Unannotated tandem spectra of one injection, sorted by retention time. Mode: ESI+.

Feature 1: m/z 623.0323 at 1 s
223.9380  24
227.9628  21
227.9898  25
289.9474  26
291.9461  14
309.9570  24
318.9189  21
331.9484  19
393.9732  47
394.9714  15
395.9673  14
413.9711  39
415.9722  35
455.9885  50
475.9960  29
477.9852  96
494.0097  19
540.0052  100
541.0103  35
558.0245  40
558.0727  15
623.0329  82

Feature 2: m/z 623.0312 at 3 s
258.0205  15
260.7899  15
288.9306  12
290.9289  10
291.9395  17
311.0518  15
329.9593  13
331.9569  18
347.9020  14
351.9551  21
353.9436  10
393.9696  11
414.7544  15
415.9709  11
428.0197  14
436.9281  15
455.9867  30
476.0070  13
477.9905  14
540.0058  82
558.0121  33
623.0332  100

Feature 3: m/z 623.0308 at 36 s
136.0638  10
158.0388  11
180.8451  11
248.9202  15
290.0829  11
291.9497  10
310.2480  8
332.0717  10
334.9659  12
351.9509  16
352.9418  9
354.9500  12
393.9562  13
415.9674  15
417.9707  15
475.9943  12
477.9928  27
478.9688  8
540.0032  100
541.0007  19
558.0190  25
623.0320  57

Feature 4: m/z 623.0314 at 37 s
112.0516  14
136.0703  15
137.0435  14
165.9546  18
186.9640  19
288.9311  14
342.1447  13
344.0417  18
393.9633  20
395.9681  14
413.9756  14
455.9848  29
457.9816  13
475.9943  25
476.9947  14
477.9954  46
510.2663  14
514.1893  15
540.0087  100
541.0069  13
558.0201  24
623.0323  57

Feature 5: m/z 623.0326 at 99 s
125.9921  24
149.0250  17
188.0774  17
205.9490  17
222.2248  20
232.9235  17
248.9755  19
288.9279  19
334.9551  21
354.9351  18
393.9861  31
413.9788  30
415.9756  20
455.9861  36
476.9931  19
477.9916  96
478.9859  20
540.0046  71
542.0158  23
558.0120  37
559.0266  19
623.0307  100

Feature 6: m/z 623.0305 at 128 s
229.9239  18
232.9267  21
243.9607  20
248.9814  21
256.9265  21
269.9340  27
289.9404  19
290.0069  20
291.8649  19
291.9348  19
371.0128  20
376.1188  20
394.9774  23
413.9858  38
416.9597  21
455.9865  27
477.9895  40
540.0060  99
541.0107  32
558.0134  72
560.0363  20
623.0287  100

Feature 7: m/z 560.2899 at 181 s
119.0834  14
125.0789  14
156.0789  14
178.8272  15
183.0814  14
183.1163  14
199.0865  14
203.1075  28
217.1190  100
218.1271  18
228.1361  31
231.0980  23
283.1756  24
299.1684  15
313.2278  21
330.1763  17
344.1856  19
382.1622  15
444.7073  16
448.2355  17
480.5771  17
550.2054  15

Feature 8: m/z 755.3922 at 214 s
86.0994  20
120.0812  19
167.0859  27
168.0895  19
209.1105  19
212.1025  61
212.1396  22
213.1019  18
229.1560  51
288.1548  32
316.1450  32
343.1918  22
355.1642  28
368.2002  19
424.2406  20
440.2513  100
441.2517  23
477.2278  22
487.1099  20
501.9668  19
527.2452  28
693.2188  22

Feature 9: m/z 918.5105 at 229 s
276.1022  54
302.1348  100
328.1830  93
355.0665  58
397.8031  58
414.2526  59
433.2834  84
458.2568  59
465.2149  65
485.1988  53
496.2336  58
520.3065  53
542.3076  54
557.2692  53
569.2852  57
578.2650  66
589.3501  58
638.2635  62
711.3184  62
779.6480  55
806.5627  66
829.0104  55

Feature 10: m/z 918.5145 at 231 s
166.0905  75
229.1198  75
231.0556  68
239.1597  67
339.2143  71
344.1734  64
348.0208  71
355.0641  64
360.7017  71
369.2079  71
371.1967  63
394.8589  71
402.2002  72
407.2509  63
470.2147  72
525.1832  71
544.2305  74
577.2584  67
645.0210  68
683.4144  67
769.3917  84
918.5248  100

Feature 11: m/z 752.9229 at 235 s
136.0819  13
215.1419  61
239.1291  13
285.1361  16
341.1576  14
357.2031  16
389.0857  15
415.2650  13
453.2472  20
495.2425  14
537.3029  15
545.3164  20
545.8085  14
548.7894  15
635.3543  13
636.3483  34
639.3598  14
653.3662  100
654.3562  14
655.3636  17
656.3818  13
661.9781  13

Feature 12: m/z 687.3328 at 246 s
158.2062  8
173.1289  11
213.0843  8
217.0835  16
229.1560  100
230.1568  14
237.0859  8
288.1206  9
319.1921  8
385.2520  8
423.2119  12
440.2517  50
440.3185  9
441.2464  19
472.2106  9
527.2271  9
553.3304  9
605.2500  9
619.2663  8
647.3023  13
648.3030  9
685.3481  14

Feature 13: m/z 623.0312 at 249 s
125.9943  20
132.1021  20
145.0497  20
186.0927  19
204.9803  21
229.1589  19
294.1619  20
297.2106  24
298.9540  20
310.1655  20
331.9580  26
337.1197  20
351.9533  28
393.9622  29
415.9802  23
455.9981  30
475.9971  39
476.3553  20
477.9885  33
540.0059  100
558.0160  28
623.0284  86

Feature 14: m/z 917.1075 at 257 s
227.0606  100
231.1677  78
245.1236  69
261.1242  83
268.1671  93
270.1107  71
274.0947  74
294.1723  76
357.0794  74
364.8972  82
435.1439  71
436.1604  72
440.2508  74
517.9385  62
576.3267  75
649.9433  83
666.9643  64
741.2911  83
745.9040  65
796.1312  85
912.4290  93
913.5073  78

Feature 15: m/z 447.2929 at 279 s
86.0982  15
134.8857  11
135.0034  11
149.0130  10
154.0930  11
157.0832  10
209.0558  14
236.1413  16
241.0972  13
248.8094  10
248.9129  11
256.1560  11
262.0723  14
263.0128  10
273.1079  13
277.1469  15
298.1949  12
316.9447  11
348.0318  13
372.9950  11
429.2462  10
447.2915  100

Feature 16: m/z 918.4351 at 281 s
115.0893  68
185.0476  72
249.1264  57
327.1722  71
403.3215  60
443.2336  57
532.2224  68
532.3004  75
537.3157  85
560.2391  68
615.2933  57
638.3345  61
668.3971  84
680.2176  59
693.3241  64
718.5369  79
727.2914  100
729.4642  80
755.8062  81
782.4598  59
790.8954  59
823.0182  60

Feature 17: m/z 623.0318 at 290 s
84.0825  29
130.0109  30
152.0616  25
157.1381  27
167.0218  25
198.8680  26
204.9235  26
230.9167  26
241.0819  26
245.9406  29
269.2096  33
271.0948  25
375.9764  25
402.8185  33
455.9973  45
477.9890  50
478.0535  33
478.9796  25
514.9791  24
540.0095  100
558.0166  38
623.0239  99

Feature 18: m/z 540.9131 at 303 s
153.0023  29
181.0652  13
182.0704  8
200.9542  24
202.9510  18
210.0682  54
211.0724  9
274.0291  9
352.9482  97
353.9503  19
354.9477  100
355.9493  20
379.0334  85
379.0842  7
380.0382  28
381.0318  83
382.0313  39
442.9297  10
445.9323  7
446.9216  14
538.9119  11
540.9130  36

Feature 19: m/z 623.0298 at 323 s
141.0188  19
183.0790  20
202.0852  20
207.9855  28
212.9194  19
264.1362  20
269.9474  18
292.9156  20
307.1939  21
324.9470  19
372.9571  23
398.8987  18
455.9853  33
459.9825  22
477.9777  25
540.0046  84
541.0114  32
546.7847  22
558.0176  35
559.0225  22
621.1454  24
623.0291  100

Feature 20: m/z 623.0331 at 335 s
84.0825  25
129.1059  28
131.0040  22
135.8501  22
137.0180  22
186.9669  22
215.1409  24
289.9494  32
291.9397  37
292.1877  22
333.9606  24
352.2164  25
404.9476  23
413.9656  22
457.9974  27
477.9892  64
478.9935  21
539.9978  52
558.0168  38
621.3231  23
621.4176  100
623.0346  64

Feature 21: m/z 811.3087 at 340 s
110.0617  2
130.0857  2
184.0727  2
256.2834  2
322.1684  2
345.7662  2
403.2055  3
408.3750  2
409.1716  8
418.1378  2
425.1369  100
425.2601  3
426.1405  32
427.1380  13
428.2339  2
436.4548  2
443.1288  2
503.0097  2
552.4837  2
552.9978  2
703.0934  2
809.6484  2

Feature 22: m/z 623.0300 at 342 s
145.0576  30
160.2077  27
245.9424  28
249.9865  30
289.9424  31
306.9948  27
307.0888  34
354.9314  47
380.0262  28
409.1625  75
409.2388  27
415.1957  27
415.9693  44
417.1665  32
455.2234  27
475.9846  34
477.9933  45
494.0174  28
540.0040  100
554.1291  28
558.0130  53
623.0296  58

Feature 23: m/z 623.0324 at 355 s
89.0233  25
123.0112  27
136.0587  28
186.9697  24
219.9934  31
248.2141  23
248.9192  25
291.9471  27
309.9496  30
330.0150  26
353.9457  29
373.9593  25
393.9804  45
409.0863  23
455.9843  27
477.0021  32
539.8895  23
539.9982  64
541.0957  25
558.0174  25
602.0615  27
623.0266  100

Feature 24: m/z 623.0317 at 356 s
81.0715  24
99.9970  21
131.0010  18
155.0347  18
171.0170  18
235.1589  18
248.9852  21
269.9309  23
291.9420  23
306.7827  18
327.7657  17
410.1606  21
415.9692  18
429.0941  18
455.1645  18
455.9855  72
475.9978  44
477.9999  49
540.0044  100
541.0089  22
558.0270  45
623.0293  57

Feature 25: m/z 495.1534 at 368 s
84.0863  9
120.0814  6
124.9881  9
248.9604  7
249.0294  9
263.0423  8
282.9388  7
297.0946  6
302.8302  6
313.1716  8
357.3050  6
358.1961  8
400.1663  7
403.8369  5
429.1358  9
437.1933  100
437.2738  6
438.1955  57
438.2596  6
439.2020  15
453.1867  7
458.1342  6

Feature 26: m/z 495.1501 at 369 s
83.0649  9
126.0569  17
143.0822  10
156.9837  13
184.0754  11
220.0760  11
228.1160  9
246.0829  13
277.1404  9
319.2139  9
328.1940  9
339.1669  12
347.9467  8
354.1740  13
363.1637  9
388.9249  9
437.1909  100
437.2609  9
438.1913  19
438.2737  11
439.2101  19
452.1880  11

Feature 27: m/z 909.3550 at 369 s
144.0611  13
157.0509  11
260.1260  16
273.1409  14
327.0466  12
333.9557  13
371.2160  11
383.2575  15
437.1920  100
438.2002  32
439.2250  15
449.2845  12
490.2828  11
493.3378  10
495.1442  32
635.9058  13
667.4670  11
720.9578  12
761.1984  13
837.0660  13
873.2205  13
904.0146  17

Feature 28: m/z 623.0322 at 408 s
99.9949  27
125.9966  23
146.9792  22
157.9814  24
238.8616  22
265.2710  21
270.0352  30
271.9233  23
291.2708  22
291.9327  24
354.9748  24
356.9324  25
413.9751  21
456.0679  24
461.3001  23
477.9871  43
478.2661  21
495.9856  25
499.2537  23
540.0114  58
558.0217  21
623.0294  100

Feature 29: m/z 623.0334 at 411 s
66.8886  24
106.9969  28
208.9638  25
228.9692  29
245.9361  26
267.1390  31
288.1546  31
292.9865  25
311.0132  26
314.2114  35
329.9519  26
336.2661  33
373.9649  24
417.3858  24
445.8567  27
455.9858  32
475.9939  31
482.2083  27
540.0054  100
541.0044  25
558.0188  32
623.0267  55

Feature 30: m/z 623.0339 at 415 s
168.0044  21
168.1126  29
180.0734  25
227.0393  20
244.9255  22
265.0929  25
283.0193  21
333.9554  23
353.9604  27
354.9410  20
360.1581  21
371.9782  26
379.2130  21
413.9734  33
434.0160  22
454.2146  20
475.9898  51
477.9979  28
540.0034  100
558.0139  51
620.3694  24
623.0282  100

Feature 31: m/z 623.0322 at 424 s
107.9098  29
136.1167  24
175.1226  27
185.9518  34
203.0548  26
208.9668  26
270.9507  24
283.0197  58
284.0227  25
317.0794  26
331.9562  34
341.3058  78
357.9925  24
393.9645  35
443.2588  46
455.9831  37
457.9905  30
461.2619  51
477.9883  38
540.0074  100
541.0165  31
623.0325  90

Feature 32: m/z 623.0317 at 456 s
103.0049  24
121.1029  27
146.0411  30
155.0093  25
180.1110  27
321.2411  39
323.2506  33
324.2986  24
325.2390  26
337.1894  27
393.9618  35
402.1607  30
416.9642  30
420.8577  26
425.9993  25
460.4216  26
478.0016  35
540.0048  100
558.0110  27
619.4433  39
621.4772  27
623.0262  97

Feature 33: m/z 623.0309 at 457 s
123.9988  26
144.0708  28
186.0848  26
232.9178  27
264.2751  29
286.9450  24
291.9400  23
301.0685  28
321.2386  28
325.2408  44
393.9751  21
429.2592  26
475.3413  23
475.9857  36
478.1278  29
526.2822  23
540.0058  100
541.9983  23
558.0117  22
560.1075  28
612.7371  21
623.0369  38

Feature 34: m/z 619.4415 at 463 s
95.0854  35
118.0900  33
146.9914  35
167.0706  32
184.0754  28
228.9695  32
262.8193  36
336.1206  29
351.9628  31
383.3042  31
391.9769  33
395.9698  28
455.9902  44
475.9848  32
477.9953  32
479.8588  34
491.2339  35
504.0981  31
540.0093  62
601.3741  35
605.1481  32
619.4366  100

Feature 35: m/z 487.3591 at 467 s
137.0762  11
162.0549  11
197.0249  7
202.1047  9
207.0060  8
211.0409  10
239.1075  10
241.0448  8
256.8629  7
271.2388  9
338.3875  9
413.3794  6
447.1297  9
487.3596  100

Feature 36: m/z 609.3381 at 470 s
124.9992  7
152.1108  8
177.1286  11
184.0772  15
185.0775  8
203.1038  9
277.0481  9
297.1666  7
310.2466  8
345.1902  7
345.9292  7
351.2513  7
381.2991  8
399.9953  7
425.4039  15
467.3685  9
467.4069  10
468.3766  10
515.2504  7
523.9001  7
574.9772  8
609.3381  100

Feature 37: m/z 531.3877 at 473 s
162.0523  11
175.1198  16
177.1618  11
231.1190  9
260.8412  6
263.1159  8
271.8872  6
288.1412  10
315.1248  9
341.2896  11
342.2193  6
363.7167  16
419.3579  9
433.2710  7
437.2231  15
444.9255  6
448.4082  7
487.3686  7
507.3118  11
529.3458  7
529.3915  13
531.3839  100

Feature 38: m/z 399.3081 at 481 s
91.0700  10
100.0905  17
105.0730  13
125.0014  10
170.0982  7
170.8509  9
184.0713  12
185.9547  6
219.1483  11
234.2029  10
245.8836  14
254.2543  10
264.2698  11
296.2968  14
299.1608  6
343.3240  10
358.6928  12
389.1449  5
399.3092  100

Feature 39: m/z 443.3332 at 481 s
91.0605  8
139.0898  6
140.0692  6
155.0125  10
170.1060  6
184.0729  10
249.1674  7
261.1404  7
319.1538  7
328.8717  7
337.2079  8
343.2172  8
343.3018  9
379.0628  6
381.3612  9
388.9293  9
395.0965  8
399.2357  23
443.3342  100

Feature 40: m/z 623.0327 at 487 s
118.0878  37
171.0976  34
247.1192  36
248.9820  39
264.2682  38
289.9562  36
290.9319  46
291.1964  32
331.9681  35
354.3086  35
388.2039  35
413.9826  36
415.9741  40
440.8720  33
457.0026  33
457.9890  62
477.9839  52
540.0298  35
558.0126  48
604.0386  36
619.4384  34
623.0362  100

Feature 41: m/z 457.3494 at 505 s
123.1327  10
144.0946  11
145.0842  13
153.0979  10
162.9493  11
168.0691  14
180.9577  13
191.1186  10
196.1110  10
201.1030  11
295.2335  11
298.2593  11
378.3111  25
379.3104  11
396.4884  11
410.2978  11
410.3421  13
438.3364  11
439.3336  11
454.4950  9
455.2963  9
457.3511  100

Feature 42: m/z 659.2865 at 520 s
110.0742  6
144.0682  6
216.0574  6
274.0845  6
286.9919  8
382.2269  5
388.0276  6
393.0920  6
396.0764  5
410.2047  6
438.2880  6
495.2733  10
526.1768  6
582.2404  14
583.2469  6
584.2461  5
602.3102  6
638.2085  5
638.4144  5
639.3341  5
656.4964  6
659.2871  100

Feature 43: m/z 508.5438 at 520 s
88.0750  6
95.0874  6
113.1295  6
140.1419  7
165.0520  8
165.0903  5
185.0718  7
198.1929  6
203.1460  8
230.0686  6
256.2666  12
257.2676  7
283.1758  10
284.2926  7
284.7333  7
307.2214  7
340.3576  11
492.5123  6
505.3260  6
505.3595  6
507.0165  7
508.5441  100

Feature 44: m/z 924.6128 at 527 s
96.0435  11
106.0553  12
204.0863  11
284.2005  11
313.2823  15
337.2641  17
337.2887  12
341.3009  12
366.1474  11
400.2375  11
591.5364  43
592.9949  14
742.5307  12
763.4819  10
782.5654  17
805.0568  11
921.6223  16
922.0088  100
922.4445  11
922.4868  11
922.6252  20
923.0106  35

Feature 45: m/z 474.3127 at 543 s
111.1154  13
137.0065  11
147.1160  12
155.0051  13
160.1200  11
190.1252  14
208.1030  11
221.2278  15
250.0656  38
251.0714  14
306.1286  90
307.1259  46
308.1318  12
309.2110  11
320.2556  15
361.3291  12
362.1870  100
372.6693  12
404.2644  11
418.2492  22
471.3243  22
472.4742  13

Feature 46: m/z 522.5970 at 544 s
89.0628  6
94.0321  6
179.0748  5
184.0728  6
213.8747  5
251.1763  5
263.1001  4
265.0965  5
266.1689  5
270.3121  9
270.3362  5
271.3175  10
291.2271  5
358.2786  5
371.1051  5
373.7713  4
387.3352  6
389.2977  5
395.2109  5
420.3115  4
476.4427  5
522.5988  100

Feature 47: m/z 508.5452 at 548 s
98.9838  3
152.0714  3
162.0473  3
191.0168  3
242.2834  3
256.2630  6
257.2689  3
271.2683  3
284.2947  7
284.3478  3
286.3103  6
343.7399  3
344.4147  4
368.4063  3
411.4337  3
416.4892  3
419.3582  3
435.3094  3
450.3511  3
465.3224  3
482.6760  3
508.5446  100

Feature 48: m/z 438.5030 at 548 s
95.0855  10
132.0725  8
174.8991  8
179.0135  11
186.1823  12
200.2018  12
210.1496  9
214.2511  11
224.0512  11
225.1326  10
228.2421  11
255.2407  12
262.2462  13
270.3262  9
281.2957  9
316.8459  10
354.3723  8
357.2106  9
367.7961  11
422.3636  10
436.3846  10
438.5048  100

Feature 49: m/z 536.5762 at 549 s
152.0420  10
168.9825  11
178.0997  10
197.0640  14
202.1048  15
221.1478  13
243.0892  11
264.2749  11
281.2934  13
281.8628  10
282.2726  22
285.2986  12
299.3087  10
300.3099  10
311.3045  12
332.2650  12
364.3428  12
407.2069  10
478.2404  12
482.2437  11
534.4211  10
536.5758  100

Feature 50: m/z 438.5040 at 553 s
79.0564  16
104.1054  9
175.1439  9
187.0596  9
197.9415  10
199.1122  12
231.1376  8
242.2441  7
242.2812  13
259.1366  7
271.3112  15
283.2565  12
340.3581  10
353.3145  11
366.3152  13
378.1926  9
378.9970  16
409.4207  10
419.3872  9
436.2353  11
436.2920  10
438.5053  100

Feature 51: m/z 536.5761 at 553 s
99.1185  8
172.9097  9
258.0274  13
266.2892  12
272.9639  9
282.2868  20
284.2971  24
299.2950  9
300.2963  9
302.3220  9
336.1903  12
367.1069  12
392.3907  11
397.3667  17
410.2014  10
433.2512  8
438.0432  9
465.3487  11
500.3479  8
533.1634  8
533.4434  9
536.5776  100

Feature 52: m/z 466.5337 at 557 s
49.9831  9
84.8865  10
89.0609  10
125.0013  7
150.0851  8
162.1258  8
166.9550  7
184.0747  10
195.1233  6
196.0330  8
208.0398  6
214.2556  9
240.8444  7
242.2779  14
247.1256  7
264.2747  7
283.2563  8
326.3027  6
333.1680  7
397.1654  8
425.3554  7
466.5335  100

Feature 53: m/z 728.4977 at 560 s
101.0994  4
125.0011  6
158.1292  3
175.1386  5
184.0741  100
185.0749  8
186.1252  12
244.1586  3
256.8219  3
322.3045  3
331.7331  3
335.2179  3
360.2495  3
392.2924  3
549.4797  4
588.5460  4
589.5161  4
589.5480  9
591.5349  5
661.5956  4
685.4348  8
728.5081  5

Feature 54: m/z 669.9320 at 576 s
87.0471  100
117.0986  30
144.0638  24
175.1334  29
200.1207  98
201.1201  26
203.1299  50
204.0853  25
204.1333  23
206.1407  29
227.1268  26
231.1558  25
249.2680  30
258.1776  29
261.1721  30
291.2139  23
378.3513  23
429.2802  40
620.6309  27
667.4055  26
667.4637  37
669.9319  68

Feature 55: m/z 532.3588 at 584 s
89.0610  59
122.0631  70
136.1123  57
143.1133  57
144.0804  63
158.1166  55
163.0588  48
168.0563  50
184.0703  54
222.1721  55
280.1471  50
313.2475  50
380.1861  50
417.2185  64
445.3878  52
463.2457  53
489.3420  57
525.2935  54
529.5894  52
530.3398  54
530.5229  81
532.3618  100

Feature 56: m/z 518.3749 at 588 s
114.0532  9
124.0208  11
137.0552  9
147.1167  10
227.1382  10
250.0767  10
270.3086  9
305.1328  35
306.1770  10
307.1134  10
334.9298  9
350.3348  9
361.1927  100
362.1977  35
363.1938  9
393.3080  10
417.2534  56
417.3281  10
418.2600  14
431.2955  10
473.3263  17
515.3572  44

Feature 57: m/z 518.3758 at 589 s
81.0697  20
125.0857  21
149.0203  21
184.0753  23
237.1474  16
249.0710  19
266.2821  17
283.0955  19
304.8602  18
305.1302  28
350.3125  20
361.1914  100
361.2493  29
362.1960  18
363.1977  20
417.2563  66
418.2552  21
418.2610  24
433.0435  17
473.3251  27
486.9914  22
515.3564  23

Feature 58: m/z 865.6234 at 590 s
89.0630  10
95.0895  9
108.0836  10
117.0919  9
133.0661  10
133.0844  11
154.1650  10
184.0726  10
347.2100  8
365.2282  9
391.3286  13
428.1320  12
603.5294  16
604.5318  10
604.5703  10
605.5358  9
605.5679  10
782.5642  9
808.5945  9
809.5824  13
863.5720  10
865.6210  100

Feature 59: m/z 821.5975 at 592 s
78.9276  6
86.1001  6
89.0631  6
125.0039  7
133.0845  6
177.1137  6
179.9008  5
184.0758  100
185.0812  16
205.1120  6
246.8327  6
254.3024  5
270.3108  5
283.9864  6
303.9943  6
305.9871  13
565.5086  6
639.2860  5
741.4771  5
818.6085  5
819.5571  7
821.5983  45

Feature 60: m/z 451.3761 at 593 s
52.0144  22
114.1022  15
125.0925  18
151.1464  13
183.1759  15
198.2128  17
208.9872  18
218.1137  13
242.2829  17
254.2543  17
254.2891  35
271.1736  18
282.2870  18
312.2876  14
387.2806  17
404.2524  15
409.3361  18
413.2788  14
414.2632  17
416.2543  14
436.4802  13
451.3761  100

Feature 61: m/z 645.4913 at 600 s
87.0410  6
123.0159  6
147.0543  6
205.1146  7
213.1256  6
229.1414  9
244.8501  6
264.2678  26
282.2790  7
285.8184  6
295.1826  8
308.3311  6
315.2103  6
423.2105  8
529.2785  7
536.5656  7
582.4998  8
628.4849  8
642.6065  8
643.4509  6
643.5427  14
645.4916  100

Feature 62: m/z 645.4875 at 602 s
113.1316  10
115.0744  10
140.0642  10
154.1300  9
159.1352  10
181.1634  11
218.9655  10
224.2266  12
242.9276  11
252.2672  9
262.9514  10
264.2661  14
265.2677  11
282.2804  11
389.2657  12
487.3352  9
558.3391  10
612.6130  12
642.3293  11
642.4233  11
642.4888  9
645.4862  100

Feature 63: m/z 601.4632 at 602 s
99.0807  6
124.0894  5
133.0895  6
142.9371  6
177.1326  6
247.0097  6
257.2675  5
264.2726  11
266.3080  6
346.7720  5
357.2592  6
375.2248  6
417.2518  5
435.2717  6
487.3268  6
493.4168  5
498.4810  8
543.4422  5
553.1609  5
588.4720  6
599.4204  6
601.4608  100

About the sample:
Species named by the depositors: Homo sapiens
Acquired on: maXis
Study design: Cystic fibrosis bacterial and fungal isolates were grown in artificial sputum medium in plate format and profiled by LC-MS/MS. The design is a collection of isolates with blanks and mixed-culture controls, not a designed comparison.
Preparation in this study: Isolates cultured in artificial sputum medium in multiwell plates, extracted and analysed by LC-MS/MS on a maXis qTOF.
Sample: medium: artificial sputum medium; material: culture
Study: CF Strains ASM Media
